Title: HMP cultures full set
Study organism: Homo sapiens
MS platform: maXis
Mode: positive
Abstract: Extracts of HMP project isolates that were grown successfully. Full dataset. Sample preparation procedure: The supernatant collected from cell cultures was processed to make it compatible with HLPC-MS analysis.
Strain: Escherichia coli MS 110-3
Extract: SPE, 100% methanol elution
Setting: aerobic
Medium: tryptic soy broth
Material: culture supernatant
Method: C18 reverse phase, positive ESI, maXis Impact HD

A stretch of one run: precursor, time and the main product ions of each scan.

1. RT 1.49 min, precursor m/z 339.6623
M/Z:
235.0806, 190.0570, 304.1020, 322.1169, 244.1284, 147.0708, 217.0695, 189.0732, 165.0734, 130.0453, 204.1015, 227.0998, 134.0647, 294.1187
Relative:
100, 82, 75, 50, 49, 41, 41, 35, 29, 27, 23, 18, 18, 17

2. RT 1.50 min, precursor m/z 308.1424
M/Z:
129.0962, 104.0453, 84.0705, 284.1427, 240.1311, 275.1351, 84.0353, 205.0892, 171.0907, 260.1334, 150.0546, 209.0839, 188.0697, 195.1111
Relative:
100, 69, 69, 61, 45, 40, 34, 34, 31, 30, 30, 30, 25, 22

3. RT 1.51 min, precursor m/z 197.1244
M/Z:
197.1247, 154.0692, 169.1282, 124.1039, 141.1323, 100.0662, 98.0550, 155.0714, 153.0646, 170.1335, 113.0644, 125.0634, 180.0968, 104.9757
Relative:
100, 13, 10, 4, 4, 4, 2, 2, 1, 1, 1, 1, 1, 1

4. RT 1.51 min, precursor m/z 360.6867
M/Z:
116.0634, 360.6862, 110.0632, 129.0943, 289.1570, 84.0725, 176.1154, 303.1521, 84.0364, 355.1577, 156.0713, 235.1139, 86.0883, 251.1387
Relative:
100, 82, 52, 37, 33, 28, 17, 17, 13, 12, 11, 10, 8, 8

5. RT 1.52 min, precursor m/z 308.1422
M/Z:
129.0975, 188.0666, 284.1436, 84.0723, 205.0915, 222.1206, 240.1288, 130.0523, 84.0343, 306.1454, 102.0489, 177.0959, 275.1275, 268.1281
Relative:
100, 71, 55, 54, 53, 31, 31, 23, 23, 23, 20, 20, 19, 16

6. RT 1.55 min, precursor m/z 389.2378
M/Z:
86.0873, 229.1541, 84.0723, 171.1090, 219.1286, 197.1272, 270.1798, 389.2379, 129.0965, 244.1217, 120.0563, 159.0745, 157.0914, 195.1097
Relative:
100, 100, 92, 81, 68, 66, 65, 60, 50, 42, 38, 32, 31, 30

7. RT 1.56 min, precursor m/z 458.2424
M/Z:
261.1207, 360.6877, 217.1153, 86.0871, 361.1855, 203.0986, 129.0960, 244.1275, 197.1214, 84.0725, 116.0633, 262.1228, 136.0712, 456.3155
Relative:
100, 95, 59, 35, 30, 24, 23, 21, 21, 20, 19, 17, 17, 9

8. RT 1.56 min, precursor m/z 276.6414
M/Z:
110.0649, 84.0352, 231.1091, 227.1081, 212.1189, 167.0764, 116.0641, 218.1161, 120.0709, 102.0505, 259.1007, 86.0897, 260.1099, 218.1429
Relative:
100, 33, 30, 26, 26, 24, 24, 23, 22, 22, 21, 19, 19, 14

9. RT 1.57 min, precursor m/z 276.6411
M/Z:
110.0627, 116.0631, 218.1149, 259.1051, 259.0811, 212.1148, 176.0773, 84.0377, 120.0734, 209.1119, 227.1119, 86.0815, 232.1366, 169.1275
Relative:
100, 52, 42, 37, 31, 29, 29, 25, 22, 22, 22, 21, 21, 17

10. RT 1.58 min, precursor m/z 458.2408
M/Z:
360.6870, 261.1215, 203.1011, 361.1891, 129.0950, 197.1249, 217.1111, 110.0665, 86.0864, 341.2514, 84.0735, 244.1242, 361.6873, 116.0626
Relative:
100, 35, 26, 18, 15, 13, 10, 9, 8, 8, 8, 7, 6, 6

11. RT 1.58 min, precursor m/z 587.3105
M/Z:
587.3080, 217.1143, 84.0730, 208.0956, 337.1494, 354.1696, 86.0841, 373.1675, 115.0402, 230.1168, 330.1722, 203.1039, 405.1464, 554.2599
Relative:
100, 61, 26, 14, 14, 11, 11, 11, 10, 10, 10, 10, 10, 10

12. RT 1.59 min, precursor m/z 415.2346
M/Z:
219.1066, 316.1828, 197.1243, 229.1553, 220.1098, 211.1434, 86.0877, 244.1255, 237.1139, 349.8340, 283.1352, 169.1290, 289.1006, 353.7967
Relative:
100, 46, 31, 28, 17, 13, 13, 11, 9, 9, 8, 8, 8, 8

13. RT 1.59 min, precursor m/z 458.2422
M/Z:
360.6845, 361.1854, 341.2535, 203.0982, 116.0642, 261.1255, 197.1232, 129.0976, 110.0639, 456.3167, 84.0723, 244.1303, 86.0860, 197.1581
Relative:
100, 23, 22, 20, 16, 16, 12, 10, 9, 9, 8, 8, 8, 7

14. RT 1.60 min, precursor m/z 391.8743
M/Z:
244.1229, 197.1228, 84.0721, 86.0881, 217.1151, 246.1280, 147.0715, 120.0732, 169.1299, 136.0298, 245.1226, 198.1252, 120.0595, 130.0303
Relative:
100, 98, 57, 51, 35, 26, 24, 22, 21, 18, 17, 17, 16, 16

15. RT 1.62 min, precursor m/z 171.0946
M/Z:
171.0952, 131.9966, 97.0647, 115.0419, 143.9898, 102.9645, 153.9370, 160.0446, 131.9297, 142.0523, 167.0271, 150.0094
Relative:
100, 10, 6, 5, 5, 5, 5, 5, 4, 4, 4, 4

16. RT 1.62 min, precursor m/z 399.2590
M/Z:
187.1042, 188.1062, 86.0886, 185.1659, 213.1548, 155.1119, 96.0718, 244.1279, 214.1627, 229.1478, 185.1469, 200.1845, 217.1172, 302.6704
Relative:
100, 19, 12, 6, 6, 5, 5, 4, 4, 4, 4, 3, 3, 3

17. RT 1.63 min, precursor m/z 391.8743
M/Z:
244.1265, 84.0743, 385.8708, 245.1188, 129.0974, 143.0771, 102.0501, 336.1843, 185.0866, 130.0446, 98.0174, 139.0453, 195.1061, 197.1224
Relative:
100, 56, 41, 29, 29, 23, 22, 22, 20, 20, 19, 18, 18, 18

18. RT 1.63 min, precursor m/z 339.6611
M/Z:
235.0781, 322.1118, 147.0712, 244.1292, 130.0431, 190.0578, 227.1028, 207.0840, 137.0769, 193.0669, 165.0721, 294.1170, 304.0989, 314.9554
Relative:
100, 75, 65, 57, 49, 36, 31, 28, 26, 25, 24, 20, 20, 20

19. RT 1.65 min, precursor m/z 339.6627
M/Z:
235.0811, 322.1147, 86.0882, 244.1263, 304.1041, 227.0989, 130.0451, 190.0555, 165.0717, 217.0661, 294.1140, 207.0800, 136.0718, 236.0809
Relative:
100, 44, 43, 40, 29, 28, 23, 23, 21, 21, 21, 20, 14, 14

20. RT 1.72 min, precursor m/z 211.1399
M/Z:
211.1395, 86.0873, 98.0476, 138.1159, 115.0768, 97.0285, 183.1439, 209.1222, 87.0856, 167.9922, 139.1222, 163.9374, 202.9677, 166.1161
Relative:
100, 17, 7, 7, 5, 5, 5, 4, 4, 4, 3, 3, 3, 3

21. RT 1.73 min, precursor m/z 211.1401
M/Z:
211.1409, 114.0858, 84.9515, 86.0900, 138.1187, 154.0580, 184.1442, 110.0646, 139.1149, 162.0028, 195.0773, 197.0387, 86.0727, 111.0650
Relative:
100, 14, 13, 10, 6, 5, 5, 5, 5, 5, 4, 4, 4, 4

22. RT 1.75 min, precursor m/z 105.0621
M/Z:
105.0617, 103.0448, 77.0290, 79.0455, 95.0373
Relative:
100, 11, 9, 7, 7

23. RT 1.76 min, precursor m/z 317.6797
M/Z:
136.0691, 199.1775, 244.1296, 227.0957, 286.1616, 129.0973, 84.0710, 130.0416, 86.0867, 300.1745, 244.1571, 119.0418, 173.1278, 147.0660
Relative:
100, 64, 51, 50, 49, 49, 48, 42, 34, 34, 30, 29, 24, 23

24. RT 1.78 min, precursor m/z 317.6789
M/Z:
136.0693, 244.1270, 129.0956, 286.1621, 130.0437, 147.0692, 84.0723, 199.1753, 292.1618, 244.1659, 256.1599, 119.0421, 102.0466, 227.0976
Relative:
100, 59, 46, 32, 28, 26, 26, 24, 24, 24, 23, 21, 21, 20

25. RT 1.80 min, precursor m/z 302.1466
M/Z:
302.1464, 197.1245, 198.1273, 245.0536, 110.0597, 126.0364, 153.0630, 188.0675, 250.1517, 146.0658, 115.0775, 235.1191, 84.0272, 86.0867
Relative:
100, 32, 32, 20, 19, 18, 16, 15, 15, 14, 14, 13, 13, 13

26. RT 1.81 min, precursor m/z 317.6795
M/Z:
136.0689, 244.1256, 129.0957, 292.1609, 227.0991, 147.0698, 84.0360, 102.0471, 119.0419, 84.0723, 256.1618, 130.0433, 286.1643, 295.1689
Relative:
100, 83, 46, 23, 21, 19, 19, 17, 14, 14, 13, 13, 10, 10

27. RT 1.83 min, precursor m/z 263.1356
M/Z:
120.0743, 116.0637, 86.0885, 263.1318, 91.0456, 246.1010, 245.0834, 244.1687, 103.0457, 251.0656, 157.1235, 211.0326, 192.0911, 112.0702
Relative:
100, 95, 69, 45, 30, 26, 24, 22, 22, 20, 19, 19, 18, 17

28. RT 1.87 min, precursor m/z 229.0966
M/Z:
181.0932, 229.0963, 125.0642, 153.0954, 182.0950, 183.1407, 212.0338, 104.9926, 153.0631, 85.0409, 207.0816, 136.9477, 163.9319, 106.9225
Relative:
100, 48, 36, 17, 13, 6, 5, 4, 4, 3, 3, 3, 3, 2

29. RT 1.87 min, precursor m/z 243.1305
M/Z:
197.1253, 84.0358, 225.1208, 86.0874, 198.1302, 129.0586, 169.1242, 168.9163, 102.0459, 154.0644, 207.1371, 87.0962, 131.0668, 170.9623
Relative:
100, 56, 49, 24, 22, 13, 12, 8, 8, 7, 7, 6, 6, 6

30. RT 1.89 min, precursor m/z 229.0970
M/Z:
181.0916, 229.0973, 125.0627, 182.0913, 153.0970, 84.0342, 208.0517, 201.0959, 204.9618, 205.9547
Relative:
100, 64, 23, 10, 7, 3, 2, 2, 2, 2

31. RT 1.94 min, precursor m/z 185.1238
M/Z:
185.1229, 86.0883, 157.1298, 140.1014, 112.1068, 114.0801, 114.9485, 87.0878, 145.0155, 141.1003, 130.0479, 140.0436, 116.0434, 140.9864
Relative:
100, 48, 14, 12, 11, 7, 4, 3, 3, 3, 2, 2, 2, 2

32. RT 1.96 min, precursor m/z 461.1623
M/Z:
201.0793, 167.0734, 102.0464, 243.0734, 215.0772, 84.0355, 219.0914, 202.0856, 90.0446, 372.1133, 86.0886, 147.0662, 259.0866, 373.1144
Relative:
100, 96, 70, 65, 42, 33, 31, 31, 30, 27, 19, 18, 15, 15

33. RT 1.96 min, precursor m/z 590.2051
M/Z:
443.1538, 372.1143, 219.0928, 102.0445, 243.0741, 84.0346, 201.0832, 148.0518, 167.0700, 588.3000, 330.1232, 587.7974, 173.0840, 373.1286
Relative:
100, 97, 87, 45, 43, 40, 36, 35, 31, 27, 24, 23, 22, 22

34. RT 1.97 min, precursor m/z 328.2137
M/Z:
116.0607, 185.1566, 213.1511, 86.0865, 267.1350, 229.1500, 186.1624, 303.0585, 183.1414, 87.0907, 304.0750, 148.0529, 102.0452, 147.1048
Relative:
100, 68, 55, 23, 6, 5, 5, 4, 4, 4, 4, 4, 3, 3

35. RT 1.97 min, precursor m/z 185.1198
M/Z:
185.1186, 86.0849, 157.1249, 160.9626, 140.1026, 112.1021, 113.0257, 126.0545, 150.9986, 118.9537, 125.9482, 109.0213, 114.0491, 158.1243
Relative:
100, 41, 29, 8, 7, 6, 5, 5, 4, 4, 4, 3, 3, 3

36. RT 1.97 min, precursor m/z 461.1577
M/Z:
201.0780, 102.0451, 243.0705, 167.0737, 215.0773, 372.1093, 219.0928, 233.0840, 84.0306, 350.1312, 259.1068, 168.0726, 344.1110, 170.9912
Relative:
100, 94, 73, 46, 45, 32, 27, 25, 22, 20, 20, 18, 18, 16

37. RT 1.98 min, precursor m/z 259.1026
M/Z:
259.1023, 84.0685, 84.0353, 132.0941, 136.0592, 219.0935, 236.0878, 115.0241, 235.9877, 239.0148, 128.9331, 185.0688, 102.0392, 229.1526
Relative:
100, 14, 7, 7, 7, 7, 6, 6, 6, 6, 6, 6, 5, 5

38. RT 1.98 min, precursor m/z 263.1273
M/Z:
120.0701, 116.0603, 103.0437, 157.1249, 251.0674, 86.0840, 173.0463, 263.1308, 216.9534, 129.0909, 84.0371, 145.0711, 148.0494, 130.0724
Relative:
100, 62, 23, 21, 13, 12, 12, 12, 11, 10, 9, 9, 9, 9

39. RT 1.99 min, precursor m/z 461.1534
M/Z:
201.0766, 167.0711, 102.0439, 243.0529, 84.0344, 225.1135, 215.0736, 219.0848, 372.1031, 245.0686, 104.0389, 130.0380, 217.0522, 229.1435
Relative:
100, 92, 70, 35, 35, 34, 32, 29, 26, 22, 18, 18, 15, 15

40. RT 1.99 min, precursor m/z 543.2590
M/Z:
373.1555, 226.1064, 374.1607, 258.0965, 84.0355, 115.0775, 356.1376, 171.1062, 276.1062, 280.9567, 209.0797, 269.1801, 491.2101, 253.0702
Relative:
100, 19, 18, 17, 8, 7, 6, 5, 5, 4, 4, 4, 4, 4

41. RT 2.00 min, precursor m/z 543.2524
M/Z:
373.1527, 374.1544, 226.1080, 356.1296, 259.0840, 244.1154, 258.0959, 86.0824, 241.0671, 198.1104, 115.0743, 276.0948, 226.0841, 540.2047
Relative:
100, 19, 16, 6, 5, 5, 5, 4, 3, 3, 3, 2, 2, 2

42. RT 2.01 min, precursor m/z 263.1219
M/Z:
120.0671, 116.0580, 86.0836, 121.0714, 157.1218, 244.1136, 168.1115, 185.0801, 84.0293, 110.0572, 130.0380, 243.1499, 196.0458, 171.1027
Relative:
100, 62, 20, 14, 12, 9, 9, 8, 8, 7, 7, 7, 7, 7

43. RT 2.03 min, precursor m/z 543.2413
M/Z:
373.1465, 244.1094, 226.0992, 374.1464, 115.0712, 259.0731, 543.2424, 171.0981, 258.0882, 148.0557, 268.1454, 276.0885, 231.1000, 398.1546
Relative:
100, 33, 14, 11, 6, 6, 5, 5, 4, 4, 4, 4, 3, 3

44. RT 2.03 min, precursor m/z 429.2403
M/Z:
203.0859, 86.0829, 204.0886, 227.1595, 199.1623, 197.1124, 254.0472, 405.2008, 203.0562, 361.0338, 87.0854, 157.0513, 213.1436, 197.1453
Relative:
100, 26, 13, 13, 9, 5, 5, 4, 4, 4, 4, 4, 3, 3

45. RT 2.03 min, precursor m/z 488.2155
M/Z:
488.2176, 244.1085, 245.1128, 120.0657, 84.0661, 261.1242, 342.1605, 246.1156, 229.1004, 86.0800, 199.1646, 217.1189, 341.1545, 147.0616
Relative:
100, 75, 67, 55, 53, 39, 28, 27, 25, 22, 21, 18, 17, 16

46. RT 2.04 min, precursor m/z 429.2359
M/Z:
203.0838, 199.1614, 86.0808, 204.0866, 217.1006, 227.1570, 167.0168, 201.1063, 429.2342, 416.0453, 316.1533, 228.1566, 211.1170, 244.1042
Relative:
100, 15, 13, 8, 7, 6, 4, 4, 4, 3, 3, 2, 2, 2

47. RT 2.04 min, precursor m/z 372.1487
M/Z:
148.0431, 197.1085, 86.0819, 102.0407, 84.0293, 136.0573, 225.1018, 233.1045, 130.0357, 261.1279, 129.0802, 277.1053, 261.0889, 156.0485
Relative:
100, 54, 39, 30, 27, 24, 23, 14, 13, 9, 8, 7, 7, 7

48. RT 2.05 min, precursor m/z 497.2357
M/Z:
230.0919, 127.0699, 155.0639, 497.2316, 86.0802, 231.0939, 240.1509, 148.0429, 166.0655, 183.1287, 84.0304, 156.0694, 413.8622, 138.0668
Relative:
100, 31, 28, 14, 8, 8, 8, 6, 6, 6, 6, 6, 5, 5

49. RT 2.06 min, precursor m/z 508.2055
M/Z:
508.2063, 110.0542, 227.0896, 419.1636, 391.1732, 86.0801, 437.1711, 217.0996, 490.1901, 147.0570, 420.1730, 156.0591, 314.1409, 143.0992
Relative:
100, 25, 12, 9, 8, 5, 4, 3, 2, 2, 2, 1, 1, 1

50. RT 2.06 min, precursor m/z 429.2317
M/Z:
203.0811, 86.0792, 204.0861, 199.1607, 217.0938, 227.1529, 120.0599, 84.0648, 266.0714, 200.1652, 167.0107, 389.4529, 282.1319, 185.1075
Relative:
100, 18, 14, 9, 8, 7, 5, 5, 5, 5, 5, 4, 4, 4

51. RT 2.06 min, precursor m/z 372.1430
M/Z:
197.1077, 148.0400, 86.0816, 102.0381, 130.0320, 84.0278, 136.0555, 225.0972, 261.1230, 198.1078, 323.9577, 84.0668, 149.0416, 141.0486
Relative:
100, 94, 74, 70, 41, 37, 35, 28, 26, 21, 15, 14, 14, 13

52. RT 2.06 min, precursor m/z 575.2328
M/Z:
575.2327, 213.1023, 428.1762, 214.1066, 245.1033, 216.1016, 120.0649, 217.1124, 331.1316, 198.0941, 216.0773, 234.1071, 244.1038, 332.1423
Relative:
100, 63, 40, 34, 31, 30, 26, 22, 19, 16, 13, 13, 11, 11

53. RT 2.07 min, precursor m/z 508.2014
M/Z:
508.2014, 110.0533, 227.0885, 419.1624, 391.1712, 86.0797, 111.0562, 83.0436, 420.1621, 437.1696, 209.0821, 490.1880, 228.0924, 93.0291
Relative:
100, 24, 13, 10, 6, 5, 2, 2, 2, 1, 1, 1, 1, 1

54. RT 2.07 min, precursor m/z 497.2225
M/Z:
230.0892, 155.0619, 497.2204, 127.0670, 240.1440, 231.0913, 86.0809, 268.1380, 343.1637, 365.1795, 155.0433, 137.0496, 128.0726, 133.0419
Relative:
100, 15, 15, 13, 12, 9, 8, 7, 5, 3, 3, 3, 2, 2

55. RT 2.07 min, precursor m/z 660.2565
M/Z:
660.2575, 657.2631, 391.1086, 244.0658, 258.0797, 129.0816, 241.0599, 244.1039, 157.0746, 276.0899, 259.0598, 133.0429, 306.0869, 385.1705
Relative:
100, 23, 20, 19, 16, 15, 14, 13, 13, 13, 12, 10, 9, 9

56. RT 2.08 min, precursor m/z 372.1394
M/Z:
197.1048, 148.0405, 86.0794, 136.0577, 102.0375, 84.0647, 225.0972, 129.0505, 233.1108, 272.1404, 274.1063, 84.0234, 247.1041, 261.1301
Relative:
100, 80, 51, 39, 36, 33, 21, 19, 17, 15, 15, 14, 14, 14

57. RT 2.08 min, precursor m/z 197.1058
M/Z:
197.1040, 142.0672, 169.1111, 137.0032, 154.0539, 99.0505, 136.9106, 145.9656, 98.0400, 80.0322, 138.0615, 124.0926
Relative:
100, 11, 10, 8, 8, 8, 8, 7, 7, 4, 4, 3

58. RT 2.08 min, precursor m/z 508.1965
M/Z:
508.1967, 110.0521, 227.0869, 419.1583, 391.1667, 86.0789, 420.1628, 490.1864, 437.1632, 111.0559, 228.0908, 209.0775, 83.0416, 392.1678
Relative:
100, 24, 13, 10, 7, 6, 2, 2, 2, 2, 2, 1, 1, 1

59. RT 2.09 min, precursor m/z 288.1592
M/Z:
86.0786, 129.0834, 143.0981, 171.0926, 175.0846, 130.0448, 157.0737, 120.0604, 84.0247, 132.0827, 172.0915, 116.0497, 288.1595, 245.1020
Relative:
100, 56, 32, 32, 21, 19, 16, 14, 13, 12, 10, 9, 8, 6

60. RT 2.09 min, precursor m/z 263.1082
M/Z:
120.0614, 116.0517, 263.1098, 86.0779, 157.1126, 244.1348, 171.0891, 103.0343, 84.0623, 245.1385, 121.0697, 182.0713, 118.0466, 241.8811
Relative:
100, 96, 35, 30, 28, 24, 12, 10, 9, 6, 5, 5, 5, 4

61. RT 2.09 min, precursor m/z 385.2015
M/Z:
286.1446, 385.2010, 197.1051, 169.1102, 183.1259, 189.0999, 287.1484, 211.1182, 310.1781, 186.0986, 86.0808, 136.0559, 156.0564, 126.0342
Relative:
100, 51, 37, 17, 15, 15, 11, 11, 11, 10, 9, 4, 4, 4

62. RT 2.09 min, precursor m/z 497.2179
M/Z:
230.0857, 155.0596, 127.0662, 497.2159, 213.0591, 231.0894, 86.0796, 102.0363, 268.1307, 84.0263, 133.0415, 156.0590, 365.1700, 240.1389
Relative:
100, 18, 17, 13, 8, 8, 4, 3, 3, 3, 3, 2, 2, 2

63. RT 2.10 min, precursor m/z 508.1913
M/Z:
508.1912, 110.0511, 227.0842, 419.1535, 391.1618, 86.0776, 420.1543, 490.1870, 228.0877, 437.1576, 209.0750, 111.0549, 83.0426, 392.1675
Relative:
100, 24, 13, 11, 7, 5, 3, 2, 2, 1, 1, 1, 1, 1

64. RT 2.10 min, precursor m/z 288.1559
M/Z:
86.0780, 175.0824, 171.0881, 129.0805, 118.0653, 143.0945, 87.0809, 288.1547, 157.0724, 176.0870, 172.0894, 130.0814
Relative:
100, 19, 19, 14, 9, 8, 6, 4, 2, 2, 2, 2

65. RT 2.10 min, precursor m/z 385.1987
M/Z:
286.1396, 385.1985, 197.1006, 169.1091, 211.1159, 183.1229, 86.0779, 310.1765, 189.0963, 287.1441, 110.0522, 311.1772, 186.1008, 126.0342
Relative:
100, 63, 29, 19, 17, 14, 13, 13, 12, 11, 5, 5, 4, 4

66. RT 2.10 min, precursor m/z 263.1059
M/Z:
120.0607, 116.0498, 263.1029, 86.0785, 121.0625, 244.1324, 147.0916, 231.0628, 91.0370, 171.0814, 157.1050, 216.0209, 85.0295, 164.0658
Relative:
100, 92, 17, 17, 10, 9, 6, 5, 4, 4, 4, 4, 4, 4

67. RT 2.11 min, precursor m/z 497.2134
M/Z:
230.0838, 231.0872, 127.0649, 497.2174, 155.0564, 288.1558, 268.1299, 240.1414, 213.0587, 86.0771, 203.0655, 343.1632, 422.6646, 337.1846
Relative:
100, 13, 12, 11, 11, 6, 5, 4, 4, 4, 3, 3, 3, 2

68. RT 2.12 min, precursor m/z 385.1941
M/Z:
286.1372, 385.1950, 197.0994, 211.1131, 169.1061, 183.1209, 287.1407, 86.0770, 189.0959, 310.1730, 198.1006, 184.1212, 98.0401, 170.1060
Relative:
100, 68, 38, 22, 21, 18, 14, 11, 10, 7, 3, 2, 2, 2

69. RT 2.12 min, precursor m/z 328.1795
M/Z:
116.0490, 185.1369, 183.1200, 213.1308, 86.0769, 211.1134, 229.1207, 117.0501, 186.1387, 184.1244, 212.1153, 84.0248, 326.1624, 97.0092
Relative:
100, 78, 62, 54, 51, 50, 20, 15, 14, 12, 9, 8, 7, 6

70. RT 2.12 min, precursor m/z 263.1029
M/Z:
120.0586, 116.0483, 263.1039, 121.0624, 86.0753, 103.0339, 117.0507, 116.9739, 234.0959, 119.0493, 143.0934, 244.1337, 157.1106, 165.0001
Relative:
100, 66, 20, 11, 8, 6, 5, 5, 4, 4, 3, 3, 3, 3

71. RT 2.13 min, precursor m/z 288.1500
M/Z:
86.0761, 175.0791, 171.0845, 288.1494, 118.0634, 87.0792, 129.0781, 143.0925, 172.0874, 176.0829
Relative:
100, 27, 24, 10, 7, 5, 5, 4, 2, 2

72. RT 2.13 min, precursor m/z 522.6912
M/Z:
332.0978, 86.0760, 242.1149, 129.0779, 84.0611, 148.0338, 131.0934, 522.6923, 235.0576, 472.1727, 240.0993, 333.1009, 185.0624, 391.6671
Relative:
100, 81, 27, 25, 22, 20, 19, 18, 17, 16, 15, 15, 15, 14

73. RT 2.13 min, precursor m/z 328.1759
M/Z:
116.0480, 86.0760, 185.1349, 183.1201, 211.1107, 213.1277, 212.1133, 229.1203, 186.1426, 129.0775, 271.1326, 195.0827, 184.1246, 84.0604
Relative:
100, 57, 56, 55, 50, 33, 12, 11, 10, 9, 9, 8, 7, 7

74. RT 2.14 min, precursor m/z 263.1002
M/Z:
120.0570, 116.0468, 263.1007, 121.0584, 103.0326, 117.0638, 84.0239, 100.0892, 114.0305, 248.0686, 253.1383, 261.0861, 122.0664, 228.0777
Relative:
100, 60, 24, 8, 5, 4, 3, 3, 3, 2, 2, 2, 2, 2

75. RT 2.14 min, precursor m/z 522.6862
M/Z:
332.0949, 86.0750, 148.0326, 522.6852, 242.1109, 356.1340, 235.0547, 129.0768, 131.0919, 472.1674, 84.0594, 185.0593, 333.0966, 513.6786
Relative:
100, 85, 33, 26, 25, 22, 20, 18, 17, 16, 15, 13, 13, 13

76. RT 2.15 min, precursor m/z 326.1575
M/Z:
183.1180, 116.0458, 211.1089, 86.0742, 185.1315, 213.1217, 326.1617, 120.0554, 229.1214, 277.0704, 212.1074, 157.0687, 84.0593, 184.1246
Relative:
100, 98, 75, 70, 47, 26, 23, 14, 11, 10, 10, 9, 9, 8

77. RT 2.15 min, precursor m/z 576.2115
M/Z:
314.1225, 576.2126, 213.0887, 217.0854, 350.0851, 229.1176, 428.1489, 331.1131, 266.0803, 419.6527, 110.0461, 376.1332, 120.0565, 216.0867
Relative:
100, 77, 72, 48, 44, 43, 39, 34, 34, 29, 29, 29, 26, 26

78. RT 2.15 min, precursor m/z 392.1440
M/Z:
86.0751, 129.0779, 84.0592, 120.0574, 173.0639, 217.0889, 245.0730, 386.1455, 102.0319, 197.0961, 244.0941, 226.0793, 191.0869, 320.1165
Relative:
100, 96, 94, 92, 77, 54, 43, 37, 37, 35, 30, 28, 25, 24

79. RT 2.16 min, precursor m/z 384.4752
M/Z:
110.0465, 363.1190, 266.0810, 286.1283, 155.0616, 315.1021, 217.0816, 229.1148, 101.0479, 84.0223, 183.1163, 296.1117, 86.0741, 270.7697
Relative:
100, 78, 47, 45, 36, 36, 35, 33, 31, 29, 20, 19, 19, 18

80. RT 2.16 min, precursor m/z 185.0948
M/Z:
185.0938, 86.0739, 140.0794, 114.0643, 157.1028, 112.0895, 141.0820, 148.9506, 137.0193, 98.0398, 109.0063, 129.0373, 157.0487, 139.9384
Relative:
100, 29, 19, 11, 11, 8, 7, 3, 3, 3, 2, 2, 2, 2

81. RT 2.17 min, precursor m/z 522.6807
M/Z:
332.0907, 86.0740, 215.1038, 129.0767, 185.0580, 148.0295, 131.0907, 240.0917, 333.0938, 242.1066, 84.0239, 357.1311, 217.0414, 120.0520
Relative:
100, 48, 48, 45, 40, 34, 26, 26, 20, 20, 19, 18, 18, 17

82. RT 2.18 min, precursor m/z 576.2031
M/Z:
314.1160, 576.2015, 217.0786, 229.1129, 266.0774, 155.0612, 376.1246, 110.0447, 120.0208, 235.0762, 315.1144, 350.0764, 213.0842, 363.1152
Relative:
100, 47, 38, 27, 26, 21, 21, 21, 20, 19, 19, 18, 16, 14

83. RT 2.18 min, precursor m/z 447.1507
M/Z:
447.1507, 316.1315, 229.0581, 342.1255, 86.0732, 104.0272, 183.1134, 219.0926, 211.1033, 201.0678, 181.0617, 247.0693, 343.1299, 317.1395
Relative:
100, 73, 70, 62, 52, 34, 27, 26, 21, 19, 16, 10, 10, 8

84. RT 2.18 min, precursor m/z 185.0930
M/Z:
185.0931, 86.0751, 140.0721, 157.1012, 146.0176, 114.0636
Relative:
100, 26, 15, 8, 7, 7

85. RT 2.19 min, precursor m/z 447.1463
M/Z:
316.1276, 447.1432, 366.1322, 378.1320, 86.0719, 396.1405, 342.1218, 183.1130, 104.0259, 230.0938, 229.0543, 432.1578, 253.0705, 414.1476
Relative:
100, 96, 77, 69, 63, 56, 47, 43, 37, 25, 25, 20, 19, 19

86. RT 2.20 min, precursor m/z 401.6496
M/Z:
244.0799, 84.0562, 147.0426, 299.1489, 136.0435, 129.0715, 130.0186, 227.0552, 281.1419, 233.0809, 396.1837, 245.0829, 155.0822, 181.0949
Relative:
100, 48, 28, 25, 21, 18, 17, 14, 11, 11, 10, 9, 9, 8

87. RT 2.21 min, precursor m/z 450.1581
M/Z:
366.1309, 396.1363, 378.1301, 230.0923, 432.1498, 253.0692, 86.0716, 288.1361, 261.0716, 450.1630, 379.1285, 367.1345, 128.0806, 136.0437
Relative:
100, 54, 52, 41, 33, 22, 18, 18, 14, 13, 12, 11, 11, 10

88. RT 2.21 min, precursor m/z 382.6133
M/Z:
244.1165, 110.0432, 167.0450, 195.0356, 196.0194, 84.0202, 259.0226, 363.1064, 217.0858, 155.0586, 102.0276, 147.0785, 315.0906, 266.0730
Relative:
100, 51, 44, 41, 40, 33, 31, 30, 27, 25, 24, 24, 23, 22

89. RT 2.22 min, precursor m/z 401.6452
M/Z:
244.0775, 84.0552, 147.0407, 299.1467, 136.0424, 129.0703, 227.0535, 396.1799, 245.0804, 261.0685, 130.0175, 233.0793, 183.1085, 281.1387
Relative:
100, 29, 28, 23, 19, 13, 12, 11, 10, 10, 8, 7, 7, 7

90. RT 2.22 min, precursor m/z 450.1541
M/Z:
366.1288, 396.1335, 378.1262, 230.0875, 432.1465, 414.1367, 253.0633, 86.0705, 110.0414, 367.1299, 288.1349, 212.0816, 450.1541, 164.0667
Relative:
100, 54, 44, 41, 32, 23, 23, 22, 19, 18, 15, 14, 14, 14

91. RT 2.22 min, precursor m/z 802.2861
M/Z:
802.2837, 244.0766, 233.0784, 147.0408, 130.0183, 84.0562, 129.0680, 183.1108, 299.1435, 181.0934, 505.1443, 504.1439, 417.1674, 245.0843
Relative:
100, 37, 9, 9, 8, 7, 6, 6, 6, 5, 4, 4, 4, 4
